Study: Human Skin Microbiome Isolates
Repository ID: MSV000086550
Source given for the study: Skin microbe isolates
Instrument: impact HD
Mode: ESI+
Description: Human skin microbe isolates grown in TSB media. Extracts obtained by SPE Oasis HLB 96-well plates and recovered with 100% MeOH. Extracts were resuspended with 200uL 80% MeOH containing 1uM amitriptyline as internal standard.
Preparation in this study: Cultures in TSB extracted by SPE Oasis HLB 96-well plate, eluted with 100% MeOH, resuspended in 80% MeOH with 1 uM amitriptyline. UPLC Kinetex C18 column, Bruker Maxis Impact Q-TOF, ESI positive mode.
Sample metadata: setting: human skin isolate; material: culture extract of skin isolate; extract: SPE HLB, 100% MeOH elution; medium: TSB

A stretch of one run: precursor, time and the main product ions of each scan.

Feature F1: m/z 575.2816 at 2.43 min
120.0502   46
217.1121   72
226.0998   38
229.1369   25
230.0954   17
245.1112   47
331.1501   57
428.2075   100
429.2092   23
575.2819   26

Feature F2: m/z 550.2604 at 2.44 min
110.0393   100
193.0393   18
227.0954   74
235.0646   26
322.1018   45
415.2029   17
443.1982   20
532.2477   56
533.2510   22
550.2587   20

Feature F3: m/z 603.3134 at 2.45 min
136.0476   10
147.0498   18
169.1093   15
197.1070   21
233.1103   7
244.1120   100
245.1148   15
261.1075   6
407.1849   10
603.3121   22

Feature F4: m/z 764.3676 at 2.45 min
196.0385   18
217.1143   48
244.1483   96
259.0590   13
277.0701   48
488.2840   41
489.2864   17
700.3668   45
701.3672   23
764.3682   100

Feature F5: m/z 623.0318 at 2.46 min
331.9417   11
393.9628   22
413.9698   14
415.9666   13
455.9814   18
475.9891   22
477.9854   39
540.0035   100
558.0152   30
623.0316   100

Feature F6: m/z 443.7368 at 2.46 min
70.0263   32
86.0605   29
199.1589   21
217.0990   100
235.1012   97
279.1194   22
281.1210   32
314.1590   63
363.1684   56
391.1629   24

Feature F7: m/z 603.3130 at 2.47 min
136.0475   9
147.0498   17
169.1094   16
197.1066   20
233.1101   7
244.1118   100
245.1149   12
261.1072   6
407.1844   9
603.3116   17

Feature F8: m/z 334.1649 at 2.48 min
70.0262   59
84.0450   10
86.0604   18
110.0393   15
120.0500   50
129.0729   13
141.0745   42
166.0621   10
169.0729   14
263.1228   100

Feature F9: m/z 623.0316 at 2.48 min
331.9420   11
393.9627   23
413.9702   13
415.9651   12
455.9815   18
475.9896   24
477.9846   35
540.0035   100
558.0147   33
623.0309   95

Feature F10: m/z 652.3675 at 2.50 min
208.0878   18
217.0990   38
314.1588   100
315.1620   19
321.1804   9
322.1649   16
339.1921   19
634.3567   19
635.3569   8
652.3658   13

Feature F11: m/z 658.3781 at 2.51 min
101.0381   17
197.1066   16
212.0831   16
215.1193   100
230.0959   30
314.1587   22
316.1746   26
325.1756   31
426.2287   17
444.2400   35

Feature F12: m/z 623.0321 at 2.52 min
331.9431   12
393.9628   22
413.9709   14
415.9659   14
455.9810   19
475.9886   21
477.9840   39
540.0032   100
558.0137   31
623.0311   97

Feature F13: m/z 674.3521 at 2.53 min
147.0497   10
227.0837   4
233.1101   13
244.1119   100
245.1148   14
261.1075   8
268.1504   5
407.1848   5
504.2410   18
505.2446   6

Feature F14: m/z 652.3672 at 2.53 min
208.0881   14
217.0988   32
314.1588   100
315.1618   19
321.1814   9
322.1647   15
339.1919   17
634.3553   19
635.3583   9
652.3655   14

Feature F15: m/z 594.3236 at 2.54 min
155.0557   69
183.1264   55
230.0953   64
240.1530   21
252.1180   41
314.1587   13
337.2125   100
338.2154   24
365.2090   49
594.3234   41

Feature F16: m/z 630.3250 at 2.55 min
129.0731   6
147.0497   18
227.0845   6
240.1170   7
244.1120   100
245.1143   17
369.1829   8
387.1942   7
391.1895   10
630.3238   25

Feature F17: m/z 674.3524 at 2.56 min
147.0495   10
227.0842   4
233.1101   14
244.1119   100
245.1150   14
261.1075   8
268.1497   5
407.1846   5
504.2415   18
505.2444   5

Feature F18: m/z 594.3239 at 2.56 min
155.0556   76
183.1265   63
230.0949   71
240.1533   21
252.1176   44
314.1580   17
337.2122   100
338.2157   26
365.2086   52
594.3225   45

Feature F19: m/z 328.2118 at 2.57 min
70.0263   38
72.0425   7
129.0728   4
169.1092   11
183.1261   6
213.0694   5
215.1187   22
229.1363   100
230.1391   8
282.0966   4

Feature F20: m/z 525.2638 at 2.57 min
70.0262   8
86.0605   4
130.0207   7
147.0496   34
217.0992   3
226.0997   3
227.0839   12
244.1119   100
245.1145   14
314.1594   3

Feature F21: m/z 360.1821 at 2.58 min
70.0263   32
98.0262   8
116.0397   6
120.0503   11
126.0251   5
169.0516   5
217.1134   16
263.1229   100
264.1265   10
360.1816   12

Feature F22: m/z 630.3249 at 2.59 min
129.0726   6
147.0497   17
227.0840   6
240.1167   6
244.1117   100
245.1141   16
369.1824   8
387.1938   7
391.1889   9
630.3239   22

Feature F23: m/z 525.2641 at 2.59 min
70.0263   11
86.0604   5
130.0209   9
147.0496   38
217.0978   6
226.1005   3
227.0842   11
244.1117   100
245.1145   13
314.1585   10

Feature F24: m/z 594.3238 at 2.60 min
70.0267   29
155.0554   37
183.1263   35
217.0991   99
229.1366   46
230.0950   40
235.1002   29
314.1583   100
337.2117   52
365.2089   24

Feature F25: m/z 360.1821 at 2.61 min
70.0263   38
98.0261   7
116.0397   9
120.0502   18
126.0251   6
169.0517   9
217.1140   23
263.1232   100
264.1263   12
360.1818   11

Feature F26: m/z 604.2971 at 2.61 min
136.0475   48
169.1093   61
197.1075   61
227.0840   81
233.1105   71
261.1077   100
326.1598   90
360.1822   43
489.2301   82
604.2964   58

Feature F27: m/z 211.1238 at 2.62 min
70.0264   30
86.0608   23
98.0262   21
114.0598   11
138.0998   49
153.0398   14
154.0477   100
155.1282   19
183.1265   28
211.1240   42

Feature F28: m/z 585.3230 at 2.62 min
86.0605   13
131.0891   20
199.0866   37
227.0840   59
228.0873   8
229.0999   27
242.1324   15
247.1121   11
344.1709   100
345.1753   20

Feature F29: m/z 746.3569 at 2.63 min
217.1143   43
226.1364   13
244.1486   72
245.1519   10
259.0589   13
475.1966   9
488.2830   13
682.3574   63
683.3605   27
746.3568   100

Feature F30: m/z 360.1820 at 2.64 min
70.0264   48
98.0265   6
116.0392   17
120.0504   27
166.0618   5
169.0516   15
217.1138   36
263.1229   100
264.1260   9
360.1809   11

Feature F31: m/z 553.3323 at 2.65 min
70.0262   6
136.0474   5
147.0497   21
183.1264   17
211.1241   25
212.1276   4
227.0841   7
244.1120   100
245.0995   17
553.3323   9

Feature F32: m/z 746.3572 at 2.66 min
217.1143   57
226.1366   17
244.1486   92
245.1519   12
259.0590   17
475.1965   11
488.2829   15
682.3577   69
683.3610   30
746.3569   100

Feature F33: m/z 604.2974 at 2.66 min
136.0475   59
169.1095   76
197.1072   71
227.0842   92
233.1103   77
261.1076   100
326.1596   96
360.1824   41
489.2300   69
604.2963   47

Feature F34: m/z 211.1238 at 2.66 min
70.0264   40
86.0607   20
98.0260   31
114.0604   21
138.0998   58
153.0395   16
154.0474   100
155.1281   16
183.1263   28
211.1238   51

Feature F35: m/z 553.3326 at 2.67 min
70.0261   12
120.0496   13
136.0477   17
147.0497   27
183.1266   19
211.1234   27
227.0859   11
244.1117   100
245.0962   59
553.3344   9

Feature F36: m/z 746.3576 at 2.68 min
217.1140   64
226.1369   19
244.1486   100
245.1515   12
259.0588   19
428.2075   17
488.2835   14
682.3572   61
683.3597   26
746.3560   83

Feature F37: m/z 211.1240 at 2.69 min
70.0265   79
72.0060   19
86.0607   19
98.0261   36
114.0600   60
138.0997   88
154.0477   100
166.0984   15
183.1264   38
211.1241   81

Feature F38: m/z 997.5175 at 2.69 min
314.1591   26
446.2091   9
474.2054   58
475.2083   14
524.3045   10
571.2612   9
656.3529   17
684.3482   80
685.3506   31
997.5155   100

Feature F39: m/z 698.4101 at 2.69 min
183.1266   43
211.1242   51
217.0988   76
268.1497   25
294.1670   20
312.1798   100
313.1819   20
318.1552   41
482.2919   23
528.2994   44

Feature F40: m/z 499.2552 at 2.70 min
70.0263   19
110.0395   17
217.0989   100
314.1585   63
346.1397   27
363.1676   28
387.1945   21
446.2098   24
474.2046   86
475.2053   23

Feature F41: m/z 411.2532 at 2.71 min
70.0261   15
112.0807   12
141.1112   14
153.0763   100
154.0792   10
169.1094   56
181.0741   27
197.1073   35
215.1194   73
298.1626   34

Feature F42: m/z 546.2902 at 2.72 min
70.0262   12
116.0396   13
136.0473   14
143.0905   10
215.1192   30
233.1103   100
234.1134   18
261.1071   53
279.1187   18
376.1775   18

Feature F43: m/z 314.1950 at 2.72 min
70.0263   7
86.0607   9
98.0622   15
112.0805   25
141.1098   8
155.0920   100
156.0958   6
169.1091   18
197.1064   7
201.1023   52

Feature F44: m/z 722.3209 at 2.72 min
217.1002   7
244.1124   8
267.1006   11
314.1580   13
323.1607   8
331.1509   20
341.1719   15
392.1548   9
428.2080   100
429.2093   24

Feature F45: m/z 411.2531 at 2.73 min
70.0263   16
112.0805   13
141.1111   13
153.0762   100
154.0794   10
169.1094   54
181.0742   27
197.1073   37
215.1194   71
298.1628   36

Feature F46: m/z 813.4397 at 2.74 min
183.1268   23
211.1244   31
217.0996   47
244.1120   37
312.1797   87
318.1544   43
528.3001   100
529.3036   31
597.3235   58
813.4389   23

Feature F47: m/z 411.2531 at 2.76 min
70.0264   18
112.0806   13
141.1113   14
153.0762   100
154.0789   10
169.1094   57
181.0742   29
197.1069   34
215.1192   72
298.1625   38

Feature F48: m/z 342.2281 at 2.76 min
70.0264   25
86.0607   12
183.1266   10
211.1239   3
214.0951   2
229.1361   100
230.1396   8

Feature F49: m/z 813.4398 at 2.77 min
211.1240   34
217.1000   56
244.1123   96
312.1793   100
314.1946   38
318.1546   44
440.2449   30
528.3013   94
529.3029   31
597.3211   56

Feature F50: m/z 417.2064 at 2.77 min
70.0263   13
116.0395   14
120.0504   20
127.0571   100
128.0601   9
155.0555   100
156.0589   9
217.1138   5
263.1235   4
302.1372   7

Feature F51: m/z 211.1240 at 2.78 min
70.0263   68
72.0058   18
86.0605   15
98.0266   54
114.0600   35
138.0995   100
154.0477   63
155.1285   19
183.1265   43
211.1235   91

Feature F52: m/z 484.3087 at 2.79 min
70.0261   9
86.0607   7
127.0573   42
155.0557   58
185.1425   24
213.1401   10
215.1195   100
216.1226   13
272.1456   54
273.1487   9

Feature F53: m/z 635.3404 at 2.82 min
70.0262   6
211.1241   5
217.0994   43
218.1031   5
296.1471   9
314.1588   100
315.1618   19
391.2254   5
419.2214   5
427.2482   5

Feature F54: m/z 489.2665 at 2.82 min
70.0263   28
116.0397   41
136.0475   100
183.1265   63
211.1241   65
233.1102   97
245.1113   26
261.1078   46
263.1229   25
279.1195   44

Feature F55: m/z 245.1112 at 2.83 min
70.0263   15
98.0259   6
103.0213   7
120.0505   52
153.0397   12
154.0477   100
155.0502   5
172.0879   19
217.1137   8
245.1107   8

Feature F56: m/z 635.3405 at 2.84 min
70.0264   6
86.0606   5
211.1242   5
217.0995   44
218.1021   5
296.1469   9
314.1590   100
315.1623   20
391.2253   5
419.2226   5

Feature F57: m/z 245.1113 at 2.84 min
70.0262   17
98.0266   8
103.0214   7
120.0503   54
153.0399   10
154.0475   100
155.0507   4
172.0881   19
217.1136   8
245.1109   8

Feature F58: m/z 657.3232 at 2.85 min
70.0264   4
217.1142   21
245.0967   100
246.1000   11
268.1503   9
387.2311   4
392.1737   6
427.2487   8
489.2302   19
657.3231   12

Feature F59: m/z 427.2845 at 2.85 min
70.0263   22
86.0602   17
120.0506   6
169.1090   22
183.1269   15
185.1430   15
197.1068   7
211.1240   14
215.1193   100
216.1233   10

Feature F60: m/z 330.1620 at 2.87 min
70.0263   73
72.0423   20
120.0506   42
141.0749   27
143.0907   37
169.0729   28
171.0885   38
217.1139   100
245.0972   94
268.1501   20
